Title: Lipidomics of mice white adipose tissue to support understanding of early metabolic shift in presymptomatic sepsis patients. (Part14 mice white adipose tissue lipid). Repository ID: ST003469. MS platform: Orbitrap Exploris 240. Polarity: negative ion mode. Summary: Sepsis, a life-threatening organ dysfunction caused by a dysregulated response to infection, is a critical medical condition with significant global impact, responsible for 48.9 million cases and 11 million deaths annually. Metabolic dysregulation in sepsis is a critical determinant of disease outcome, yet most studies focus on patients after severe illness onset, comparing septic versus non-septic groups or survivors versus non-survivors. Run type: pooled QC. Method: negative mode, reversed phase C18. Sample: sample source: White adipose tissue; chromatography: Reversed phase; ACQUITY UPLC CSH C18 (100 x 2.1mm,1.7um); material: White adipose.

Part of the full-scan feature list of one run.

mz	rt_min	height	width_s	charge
220.814	0.55	9.4e6	3	-
218.817	0.55	9.2e6	3	-
298.943	0.59	1.4e7	4	1
206.973	0.61	3.8e6	3	1
328.995	0.63	8.1e6	5	1
223.028	0.64	1.4e7	5	-
357.007	0.65	5.0e6	5	1
281.010	0.66	4.4e6	6	1
385.021	0.71	1.1e7	3	1
403.945	0.71	9.0e6	3	1
413.974	0.71	5.6e6	5	1
297.047	0.74	2.8e7	4	-
298.047	0.74	5.7e6	3	-
299.043	0.74	3.9e6	4	1
225.008	0.76	2.5e7	4	-
223.028	0.76	1.8e7	5	-
383.982	0.76	1.2e7	5	1
239.060	0.76	5.8e6	4	-
532.038	0.77	1.4e7	5	1
608.036	0.77	3.9e6	5	1
355.028	0.78	2.1e7	5	1
373.953	0.78	1.0e7	5	1
431.027	0.78	4.3e6	4	1
578.043	0.80	6.6e6	2	1
401.034	0.82	2.0e7	5	1
595.095	0.82	1.2e7	3	1
371.066	0.82	1.2e7	4	1
624.049	0.82	1.1e7	3	1
614.020	0.82	8.4e6	3	1
477.964	0.83	5.1e6	7	1
487.993	0.83	3.9e6	7	1
299.026	0.88	1.2e7	5	-
459.040	0.88	5.4e6	7	1
652.062	0.88	5.2e6	3	1
429.047	0.89	2.5e7	5	1
458.001	0.89	1.3e7	6	1
680.075	0.89	1.3e7	3	1
439.940	0.89	4.9e6	10	-
447.972	0.90	1.7e7	8	1
437.943	0.90	6.3e6	10	-
223.028	0.97	5.6e6	5	-
489.014	1.00	4.0e6	4	1
313.078	1.02	2.0e7	3	1
680.075	1.02	7.2e6	3	1
523.969	1.04	4.6e6	5	1
756.073	1.04	4.4e6	3	1
505.045	1.05	1.8e7	5	1
513.940	1.05	4.6e6	5	1
389.076	1.06	1.7e8	3	1
435.082	1.06	9.5e7	3	1
832.070	1.06	2.4e7	3	1
425.053	1.06	9.3e6	3	1
803.116	1.06	7.4e6	3	1
868.047	1.06	5.8e6	4	1
202.079	1.06	5.3e6	4	1
449.043	1.06	4.7e6	3	1
599.060	1.06	3.8e6	3	1
830.093	1.07	9.7e6	5	1
373.045	1.08	1.0e7	5	1
503.066	1.09	2.6e7	6	1
828.112	1.09	9.7e6	5	1
532.019	1.10	1.2e7	6	1
521.991	1.12	1.4e7	6	1
511.962	1.13	5.7e6	6	1
533.058	1.35	1.4e7	4	1
551.983	1.35	9.4e6	4	1
980.108	1.35	7.7e6	3	1
463.095	1.35	7.5e6	3	1
562.012	1.35	6.6e6	4	1
499.072	1.35	6.1e6	3	1
540.330	1.35	4.7e6	4	1
587.960	1.35	4.6e6	4	1
503.066	1.37	9.1e6	6	1
521.991	1.37	6.4e6	7	1
532.020	1.37	4.1e6	6	1
563.033	1.38	8.0e6	3	1
581.957	1.38	6.0e6	3	1
297.047	1.39	1.1e7	6	-
447.064	1.40	1.1e7	4	1
225.008	1.40	9.8e6	4	-
578.086	1.41	1.4e7	8	1
976.150	1.41	1.2e7	7	1
606.038	1.41	9.2e6	9	-
1014.124	1.41	3.7e6	7	1
223.028	1.42	6.5e7	4	-
239.060	1.42	5.7e7	4	-
224.027	1.42	8.1e6	4	1
225.025	1.42	7.2e6	4	-
241.056	1.42	6.1e6	4	-
373.045	1.43	1.0e8	4	1
463.095	1.43	2.1e7	4	1
509.100	1.43	1.2e7	3	1
240.059	1.43	7.9e6	4	1
579.063	1.43	7.1e6	3	1
202.079	1.43	5.1e6	5	1
980.133	1.43	4.9e6	6	-
577.085	1.44	3.1e7	8	-
607.039	1.45	4.2e6	9	-
596.009	1.48	1.2e7	10	1
585.981	1.48	6.9e6	9	1
449.043	1.56	5.9e6	4	1
521.082	1.56	3.8e6	4	1
655.061	1.57	6.3e6	3	1
567.088	1.68	6.5e6	4	1
683.057	1.68	5.1e6	4	1
636.031	1.75	3.8e6	9	1
596.009	1.78	5.8e6	7	1
473.073	1.80	6.0e6	5	1
626.002	1.83	5.5e6	5	1
607.077	1.83	4.9e6	5	1
447.064	1.86	1.2e7	3	1
357.013	1.86	5.0e6	3	1
299.026	1.87	6.8e6	3	-
661.997	1.98	6.8e6	10	1
299.026	1.98	6.7e6	3	-
371.065	1.98	4.5e6	4	1
1162.162	1.99	5.0e6	5	1
1124.187	2.00	9.4e6	7	1
239.060	2.01	2.0e8	4	-
223.028	2.01	1.3e8	4	-
313.078	2.01	8.9e7	4	1
581.140	2.01	3.7e7	4	1
240.059	2.01	2.7e7	4	1
651.104	2.01	2.5e7	10	1
241.056	2.01	2.0e7	4	-
224.027	2.01	1.7e7	4	1
297.047	2.01	1.4e7	4	-
225.025	2.01	1.3e7	4	-
659.999	2.01	6.9e6	10	1
202.079	2.02	5.7e6	6	1
681.058	2.04	3.7e6	11	1
523.062	2.06	1.4e7	5	1
680.057	2.08	7.0e6	11	-
670.028	2.09	9.4e6	11	1
671.099	2.14	7.8e6	3	1
454.134	2.14	5.0e6	3	-
595.101	2.15	7.4e6	4	1
667.533	2.17	2.3e7	4	1
371.066	2.17	8.7e6	6	1
507.121	2.17	7.7e6	9	1
666.536	2.17	5.4e6	4	-
454.134	2.22	5.2e6	4	1
567.088	2.23	1.7e8	4	1
521.082	2.23	4.8e7	4	1
1043.172	2.23	5.3e6	3	1
557.059	2.24	9.4e6	3	1
635.075	2.24	7.3e6	4	1
299.026	2.24	6.0e6	5	-
655.976	2.24	4.0e6	4	1
637.050	2.25	3.9e6	4	1
671.099	2.27	3.9e7	5	1
447.064	2.29	2.0e7	5	1
653.080	2.29	5.0e6	4	1
672.006	2.29	5.0e6	3	1
651.105	2.29	4.4e6	4	1
577.084	2.33	2.1e7	3	1
497.093	2.33	1.6e7	6	1
596.009	2.33	1.1e7	3	1
585.980	2.33	9.6e6	3	1
976.150	2.33	9.1e6	3	1
202.079	2.36	2.3e7	6	1
923.238	2.36	1.9e7	4	1
417.072	2.36	7.0e6	6	1
371.065	2.36	5.8e6	5	1
461.116	2.37	1.4e9	5	1
507.121	2.37	6.4e8	7	1
465.111	2.37	3.7e7	5	1
203.087	2.37	7.2e6	6	-
440.074	2.38	3.9e6	5	1
389.076	2.41	2.0e7	7	1
567.088	2.41	1.9e7	4	1
731.066	2.41	4.7e6	4	1
521.083	2.41	4.4e6	5	1
671.099	2.42	9.2e7	4	1
717.105	2.42	4.8e7	4	1
707.076	2.42	5.3e6	5	1
785.092	2.43	5.5e6	3	1
445.084	2.43	4.9e6	4	1
373.045	2.43	4.2e6	4	1
607.059	2.60	4.2e6	5	1
671.099	2.67	9.6e6	4	1
670.028	2.80	5.1e6	5	1
651.103	2.80	4.5e6	6	1
734.018	2.88	6.2e6	9	1
745.048	2.88	4.0e6	9	-
725.122	2.89	1.8e7	9	1
1275.224	2.90	5.1e6	8	1
297.047	2.92	3.8e7	5	-
240.059	2.92	8.9e6	5	1
298.046	2.92	7.4e6	5	-
681.155	2.92	6.1e6	6	1
299.043	2.92	5.4e6	4	1
224.027	2.92	5.1e6	5	1
313.078	2.93	4.0e8	5	1
655.159	2.93	1.8e8	5	1
239.060	2.93	7.0e7	5	-
223.028	2.93	3.6e7	5	-
387.097	2.93	2.8e7	5	1
202.079	2.93	9.7e6	5	1
645.130	2.93	7.5e6	11	1
241.056	2.93	7.0e6	5	-
1310.200	2.93	4.7e6	8	1
225.025	2.93	3.8e6	5	-
1272.225	2.94	6.3e6	8	1
744.047	2.98	6.6e6	9	-
746.045	2.98	5.3e6	10	1
745.118	2.99	6.8e6	6	1
754.075	2.99	5.0e6	10	1
595.101	3.02	3.6e7	4	1
482.166	3.02	4.4e6	4	1
745.118	3.12	1.0e7	3	1
655.068	3.12	5.9e6	3	1
717.105	3.14	3.8e6	5	1
723.595	3.15	4.2e7	4	1
722.598	3.15	9.5e6	4	-
311.169	3.15	4.2e6	4	1
325.184	3.16	4.8e6	5	1
731.066	3.16	4.5e6	4	1
671.099	3.18	3.6e7	5	1
641.107	3.19	5.0e7	4	1
373.045	3.19	1.3e7	10	1
482.166	3.19	4.4e6	3	1
597.079	3.19	4.0e6	4	1
647.109	3.24	1.3e7	4	1
725.125	3.24	1.2e7	5	1
710.049	3.24	4.3e6	3	1
674.128	3.24	4.0e6	3	1
521.082	3.25	2.0e8	4	1
611.132	3.25	6.7e7	4	1
581.140	3.25	4.4e7	5	1
657.137	3.25	2.1e7	4	1
567.088	3.25	1.0e7	4	1
1223.271	3.25	1.0e7	3	1
700.020	3.25	6.1e6	4	1
681.096	3.25	4.1e6	4	1
463.095	3.25	3.8e6	4	1
202.079	3.26	9.6e6	5	1
461.116	3.26	3.8e6	6	1
445.084	3.27	5.8e8	4	1
535.134	3.27	5.7e7	4	1
449.079	3.27	1.4e7	4	1
571.111	3.27	1.0e7	5	1
203.087	3.27	4.1e6	4	-
651.103	3.28	1.5e7	5	1
670.028	3.29	1.3e7	5	1
680.057	3.29	7.4e6	5	1
659.999	3.29	5.4e6	5	1
731.066	3.33	1.1e7	4	1
821.116	3.33	5.1e6	4	1
717.105	3.34	2.0e7	3	1
671.099	3.34	1.4e7	3	1
641.107	3.34	5.4e6	3	1
785.092	3.36	4.8e6	3	1
657.138	3.40	2.8e7	7	1
725.125	3.44	1.3e7	8	-
738.995	3.44	4.4e6	8	-
521.082	3.45	4.1e8	3	1
611.133	3.45	1.1e8	3	1
671.099	3.45	4.6e7	3	1
567.088	3.45	2.6e7	3	1
647.109	3.45	1.5e7	5	1
593.122	3.45	9.5e6	3	1
202.079	3.45	7.4e6	4	1
743.139	3.45	5.2e6	3	1
589.070	3.45	4.4e6	3	1
639.127	3.45	4.3e6	3	1
1223.272	3.45	3.8e6	3	1
1206.262	3.45	3.8e6	3	1
1276.184	3.46	1.3e7	4	1
717.105	3.46	6.6e6	3	1
674.129	3.46	6.3e6	6	1
727.097	3.48	1.2e7	7	1
735.996	3.48	8.7e6	7	1
726.126	3.48	8.0e6	8	-
746.025	3.49	1.0e7	7	1
756.054	3.49	7.1e6	7	1
707.076	3.53	8.2e6	4	1
785.092	3.53	5.2e6	4	1
741.062	3.53	4.8e6	4	1
759.987	3.53	4.4e6	4	1
681.078	3.57	3.9e6	4	1
799.141	3.72	1.3e7	16	1
808.037	3.74	6.8e6	17	1
729.178	3.75	4.7e8	5	1
313.078	3.75	2.7e8	5	1
239.060	3.75	1.8e8	4	-
387.097	3.75	1.0e8	5	1
223.028	3.75	7.3e7	5	-
240.059	3.75	2.5e7	5	1
297.047	3.75	2.3e7	5	-
241.056	3.75	1.9e7	4	-
719.149	3.75	1.3e7	6	1
202.079	3.75	1.2e7	5	1
224.027	3.75	9.7e6	4	1
755.174	3.75	9.7e6	5	1
225.025	3.75	7.6e6	5	-
1437.315	3.75	5.5e6	5	1
1456.240	3.75	5.0e6	6	1
298.047	3.75	4.8e6	5	-
203.087	3.75	4.5e6	5	-
1420.263	3.76	5.7e6	8	1
801.140	3.77	6.4e6	16	-
447.064	3.78	8.0e6	4	1
357.014	3.78	5.3e6	5	1
519.103	3.79	5.1e7	5	1
669.120	3.80	1.2e7	4	1
828.094	3.81	4.0e6	16	1
818.065	3.83	5.6e6	18	1
595.101	3.88	3.0e7	5	1
774.039	3.89	6.0e6	4	1
784.068	3.89	5.4e6	4	1
755.115	3.89	4.2e6	5	1
715.126	3.95	1.2e7	5	1
671.099	4.02	1.1e7	4	1
803.104	4.03	7.6e6	5	1
505.051	4.03	6.9e6	4	1
595.101	4.04	1.2e8	5	1
641.107	4.04	8.6e6	4	1
721.127	4.04	7.7e6	5	1
731.066	4.04	7.0e6	4	1
667.141	4.04	4.6e6	5	1
685.151	4.04	4.6e6	7	1
784.068	4.05	4.3e6	5	1
774.039	4.06	4.7e6	5	1
655.159	4.10	1.1e7	7	1
223.028	4.11	1.1e7	5	-
297.047	4.11	7.1e6	5	-
818.065	4.11	6.1e6	5	1
431.032	4.11	5.2e6	4	1
521.082	4.11	3.9e6	4	1
745.118	4.14	7.8e6	5	1
739.156	4.16	8.5e6	5	1
758.080	4.16	5.3e6	5	1
519.103	4.16	5.3e6	5	1
748.051	4.17	4.9e6	5	1
803.105	4.18	4.8e6	4	1
818.066	4.26	4.9e6	5	1
799.141	4.26	4.9e6	5	1
808.037	4.26	3.9e6	5	1
905.113	4.37	4.4e6	7	1
916.007	4.38	4.9e6	7	1
914.009	4.38	4.1e6	8	1
743.139	4.41	2.0e8	5	1
803.105	4.41	1.4e7	5	1
789.144	4.41	6.1e6	7	1
202.079	4.41	4.4e6	9	1
671.099	4.42	8.1e7	9	1
850.037	4.42	9.8e6	10	1
831.113	4.42	6.2e6	10	1
860.065	4.42	5.8e6	10	1
797.126	4.42	4.0e6	10	1
717.104	4.42	4.0e6	11	1
875.142	4.43	4.0e6	12	1
1187.251	4.44	5.6e6	4	1
1097.201	4.44	5.2e6	4	1
755.096	4.45	9.0e6	6	1
774.021	4.45	5.4e6	11	1
763.992	4.46	5.1e6	10	1
953.121	4.46	4.2e6	5	1
519.103	4.56	3.8e6	8	1
848.058	4.63	3.8e6	7	1
894.083	4.69	4.7e6	24	-
874.160	4.70	7.9e6	13	1
731.066	4.72	5.6e6	5	1
239.060	4.75	5.7e8	5	-
223.028	4.75	2.2e8	5	-
313.078	4.75	9.9e7	5	1
241.056	4.75	5.9e7	5	-
794.168	4.75	1.2e7	7	-
829.193	4.75	9.7e6	5	1
803.197	4.76	6.2e8	5	1
240.059	4.76	7.6e7	5	1
387.097	4.76	4.7e7	5	1
224.027	4.76	2.9e7	5	1
225.025	4.76	2.2e7	5	-
795.166	4.76	1.4e7	8	1
297.047	4.76	8.7e6	6	-
203.087	4.76	4.9e6	5	-
793.168	4.77	1.5e7	8	-
202.079	4.77	1.2e7	6	-
882.055	4.77	5.3e6	23	1
884.053	4.78	6.3e6	23	1
873.159	4.80	9.7e6	14	-
892.084	4.85	4.9e6	17	1
789.144	4.92	1.7e8	5	1
671.099	4.92	1.1e8	5	1
743.139	4.92	1.1e8	5	1
905.112	4.92	7.2e6	6	1
914.009	4.93	4.5e6	6	1
916.006	4.94	5.0e6	6	1
924.037	4.94	4.2e6	6	1
803.105	5.10	4.4e6	5	1
953.121	5.11	4.3e6	5	1
563.130	5.15	1.9e7	5	1
695.130	5.15	5.9e6	8	1
714.054	5.15	5.5e6	8	1
724.083	5.15	4.5e6	7	1
671.099	5.17	8.6e6	5	1
789.144	5.18	1.8e7	5	1
806.134	5.28	1.1e7	8	-
